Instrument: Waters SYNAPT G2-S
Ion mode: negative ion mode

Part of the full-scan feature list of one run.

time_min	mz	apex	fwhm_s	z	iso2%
7.82	288.113	3.2e3	70	-	-
7.86	284.156	3.3e3	76	-	-
7.86	387.147	3.0e3	9	1	-
7.86	341.004	2.8e3	8	-	-
7.86	296.616	2.5e3	58	-	-
7.90	305.081	2.3e4	4	1	-
7.90	381.155	3.1e3	6	-	-
7.92	221.082	7.3e3	5	-	-
7.92	199.134	5.3e3	98	-	-
7.92	289.068	3.6e3	5	-	-
7.94	447.133	8.2e3	7	1	25
7.94	351.139	2.2e3	50	-	-
7.95	215.165	2.7e4	81	1	3
7.95	528.262	2.1e3	29	-	-
7.97	283.152	2.0e4	78	-	-
7.97	287.611	1.0e4	119	-	-
7.97	245.067	2.4e3	37	2	-
8.02	227.129	2.2e3	5	-	-
8.04	493.243	6.8e3	5	1	-
8.06	213.150	4.9e3	87	-	-
8.06	211.134	2.6e3	6	-	-
8.10	453.318	2.0e3	65	-	-
8.12	315.181	1.2e4	4	1	-
8.12	337.163	5.7e3	6	1	-
8.12	289.987	4.1e3	4	-	-
8.14	415.232	3.0e3	8	1	-
8.17	545.258	8.3e3	4	-	-
8.17	284.965	2.6e3	5	-	-
8.19	243.160	1.5e4	4	1	-
8.19	265.142	9.3e3	3	1	-
8.19	223.028	5.5e3	5	1	-
8.19	419.126	2.4e3	68	-	-
8.19	255.160	2.4e3	6	-	-
8.21	230.986	2.1e3	6	-	-
8.30	285.991	3.9e3	4	-	-
8.35	315.136	5.7e3	11	1	-
8.41	293.178	2.1e4	15	1	6
8.42	230.184	3.3e3	82	1	-
8.42	193.087	3.2e3	7	1	-
8.47	329.195	2.4e3	7	-	-
8.49	224.062	2.1e3	83	-	-
8.50	229.181	2.3e4	81	-	-
8.50	279.614	2.2e4	39	2	-
8.50	297.168	1.5e4	73	1	-
8.50	227.165	6.0e3	67	1	-
8.50	246.075	3.7e3	38	2	-
8.52	593.128	7.4e3	3	-	-
8.55	600.226	6.1e3	106	-	-
8.55	236.105	5.8e3	4	-	-
8.55	361.164	5.0e3	5	1	-
8.55	221.155	4.9e3	4	-	-
8.57	289.121	1.0e4	121	-	-
8.57	257.176	6.9e3	4	-	-
8.61	281.138	1.2e4	5	1	-
8.61	249.113	5.2e3	6	-	-
8.63	289.619	5.1e3	103	-	-
8.65	294.601	2.6e3	25	-	-
8.65	339.983	2.5e3	6	-	-
8.67	343.212	4.0e3	6	-	-
8.67	601.228	2.1e3	119	-	-
8.69	288.619	3.2e4	111	-	-
8.69	251.132	8.1e3	15	1	-
8.69	263.132	2.6e3	21	-	-
8.70	374.244	3.5e4	4	-	-
8.70	387.285	3.0e4	4	1	-
8.70	311.183	8.5e3	81	-	-
8.70	420.249	4.0e3	3	-	-
8.70	343.296	3.8e3	4	-	-
8.72	288.992	2.4e3	4	-	-
8.74	395.243	2.6e3	3	-	-
8.79	243.196	1.7e4	85	1	-
8.79	393.227	2.1e3	5	-	-
8.82	195.139	2.2e3	5	-	-
8.83	343.212	1.6e4	5	-	-
8.83	365.194	6.5e3	5	-	-
8.85	578.244	2.7e3	86	-	-
8.87	283.116	7.7e3	4	-	-
8.87	143.108	6.5e3	4	-	-
8.87	215.129	3.0e3	4	-	-
8.89	397.107	4.3e3	4	-	-
8.89	314.972	3.3e3	3	-	-
8.92	249.113	6.1e3	3	-	-
8.92	307.158	5.2e3	12	1	-
8.92	325.199	4.9e3	91	-	-
8.94	241.181	4.5e3	90	-	-
8.94	313.238	4.0e3	84	-	-
8.95	271.191	5.4e3	5	1	-
8.95	287.222	2.4e3	5	-	-
8.97	295.157	8.5e3	14	1	-
8.97	194.082	7.3e3	4	-	-
9.02	498.288	2.8e3	87	-	-
9.03	534.064	4.4e3	37	1	-
9.03	225.111	2.0e3	5	-	-
9.07	333.134	1.1e4	15	1	-
9.09	265.148	2.4e5	12	1	4
9.09	339.184	5.0e3	12	1	-
9.09	365.072	3.3e3	14	1	-
9.10	405.064	5.1e3	14	1	11
9.18	383.210	3.5e3	13	-	-
9.18	311.222	2.8e3	72	-	-
9.18	357.226	2.4e3	6	-	-
9.20	257.212	1.0e4	96	-	-
9.23	427.236	2.0e3	12	1	-
9.27	274.885	2.7e3	72	-	-
9.27	325.183	2.3e3	27	-	-
9.27	258.215	2.1e3	79	-	-
9.29	321.210	1.6e4	16	1	6
9.30	330.949	3.4e4	5	1	18
9.30	337.203	2.0e3	48	-	-
9.34	297.153	1.6e4	19	1	4
9.34	257.176	6.8e3	6	-	-
9.34	315.253	5.8e3	5	-	-
9.34	285.207	4.8e3	5	1	-
9.34	325.163	4.5e3	6	-	-
9.34	255.196	3.4e3	92	1	-
9.34	307.194	2.9e3	45	-	-
9.34	357.227	2.1e3	4	-	-
9.37	501.131	2.5e3	7	1	-
9.38	309.173	2.7e4	13	1	-
9.38	277.181	3.0e3	3	-	-
9.43	343.248	3.2e3	5	-	-
9.43	293.211	2.3e3	9	-	-
9.45	456.087	8.7e3	79	-	-
9.45	458.087	2.0e3	64	-	-
9.49	433.132	1.3e4	79	1	17
9.49	479.136	2.7e3	61	1	-
9.50	315.253	1.9e4	5	1	-
9.50	99.926	5.7e3	133	-	-
9.50	383.240	3.0e3	4	-	-
9.50	327.217	2.1e3	7	-	-
9.52	279.163	2.1e4	21	1	6
9.52	282.016	1.9e4	5	-	-
9.52	371.243	9.2e3	4	-	-
9.52	393.225	2.7e3	4	-	-
9.55	353.199	2.3e4	12	1	6
9.55	239.126	2.3e3	5	-	-
9.57	199.851	2.2e3	72	-	-
9.58	305.211	3.0e3	3	-	-
9.60	397.225	1.8e4	13	1	7
9.60	323.221	6.3e3	4	1	-
9.62	275.168	2.8e4	23	1	6
9.62	457.089	3.9e3	86	-	-
9.63	277.144	4.5e3	5	1	-
9.67	116.929	4.7e4	129	-	-
9.67	441.251	1.4e4	11	1	10
9.67	485.277	8.8e3	10	1	13
9.67	343.155	2.4e3	21	-	-
9.69	303.199	4.3e3	34	-	-
9.70	117.929	5.4e3	125	-	-
9.70	511.108	4.7e3	37	1	-
9.70	529.302	3.2e3	11	1	15
9.73	256.846	4.0e3	74	-	-
9.73	299.223	2.4e3	6	-	-
9.75	216.854	8.8e3	79	-	-
9.75	217.854	2.4e3	73	-	-
9.75	411.093	2.0e3	19	-	-
9.78	379.155	3.0e3	22	1	-
9.82	311.168	4.8e4	21	1	6
9.82	323.188	6.5e3	16	1	-
9.82	388.154	5.0e3	5	1	-
9.83	270.207	3.0e4	4	1	-
9.83	363.214	8.7e3	7	1	-
9.83	338.194	7.8e3	4	1	-
9.83	233.154	5.4e3	3	-	-
9.83	455.186	2.6e3	24	1	44
9.83	410.124	2.5e3	4	-	-
9.85	295.227	4.6e4	5	1	-
9.87	114.934	2.1e3	108	-	-
9.89	280.621	1.3e4	149	-	-
9.89	221.154	8.6e3	4	-	-
9.93	361.166	4.8e3	17	-	-
9.93	367.215	4.4e3	16	1	10
9.97	433.095	2.9e3	15	-	-
9.98	293.178	1.0e5	17	1	5
9.98	295.227	5.9e3	5	1	-
10.00	393.103	2.7e3	15	1	-
10.02	489.212	1.1e4	15	1	8
10.02	521.150	5.5e3	14	1	18
10.02	561.142	4.8e3	15	1	17
10.02	281.123	4.4e3	77	2	-
10.03	421.225	1.8e5	14	1	7
10.03	293.211	5.4e3	5	1	-
10.03	411.241	3.6e3	17	1	-
10.05	415.316	1.4e4	6	1	-
10.07	295.186	2.0e3	20	-	-
10.10	313.237	5.9e3	6	-	-
10.11	343.169	7.0e3	5	1	-
10.11	596.331	5.5e3	3	-	-
10.13	373.165	4.1e4	21	1	10
10.13	419.170	6.5e3	25	1	20
10.13	473.089	2.3e3	54	1	-
10.15	371.243	5.1e3	4	1	-
10.15	315.253	3.2e3	5	-	-
10.15	343.248	2.0e3	5	-	-
10.22	194.906	7.7e3	152	-	-
10.22	293.212	3.7e3	4	-	-
10.23	355.247	2.5e3	8	-	-
10.25	337.204	1.8e4	20	1	-
10.30	325.184	5.0e4	24	1	6
10.31	425.108	2.0e3	24	-	-
